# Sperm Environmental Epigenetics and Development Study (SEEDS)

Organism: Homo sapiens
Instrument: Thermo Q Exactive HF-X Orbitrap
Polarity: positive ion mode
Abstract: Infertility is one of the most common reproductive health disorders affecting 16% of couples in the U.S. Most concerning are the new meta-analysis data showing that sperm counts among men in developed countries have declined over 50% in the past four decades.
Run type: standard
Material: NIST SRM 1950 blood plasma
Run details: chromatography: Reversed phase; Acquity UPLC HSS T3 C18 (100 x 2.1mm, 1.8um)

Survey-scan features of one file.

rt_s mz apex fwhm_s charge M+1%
889 317.209 1.2e6 11 - -
889 185.985 8.9e5 146 - -
889 199.094 5.1e5 140 - -
889 166.989 4.1e5 91 - -
889 156.999 3.3e5 81 - -
889 774.381 2.3e5 27 - -
889 113.107 2.2e5 8 - -
891 253.180 3.6e5 17 - -
891 177.993 2.5e5 14 - -
893 311.294 2.8e6 6 1 25
893 344.316 2.0e6 6 - -
893 295.188 1.5e6 5 - -
893 153.058 6.7e5 139 - -
893 216.019 4.0e5 230 - -
894 263.198 1.0e6 16 - -
894 241.216 4.0e5 32 - -
894 201.073 3.6e5 235 - -
894 236.072 3.2e5 80 - -
896 73.065 1.2e7 14 - -
896 129.030 1.1e7 17 1 2
896 121.987 9.8e6 13 - -
896 75.044 9.5e6 49 - -
896 74.096 6.1e6 422 - -
896 277.216 4.6e6 6 - -
896 295.226 1.3e6 8 - -
896 158.952 1.1e6 175 - -
896 166.988 9.0e5 39 - -
896 161.024 6.5e5 135 - -
896 251.042 5.1e5 98 - -
896 181.001 4.3e5 194 - -
896 105.070 3.6e5 52 - -
896 97.040 3.1e5 17 - -
896 145.134 3.0e5 41 - -
896 197.115 3.0e5 44 - -
896 136.073 2.6e5 36 - -
896 174.128 2.5e5 17 - -
897 494.324 7.2e6 5 - -
897 150.008 9.9e5 161 - -
897 184.073 9.5e5 23 - -
897 190.978 4.2e5 101 - -
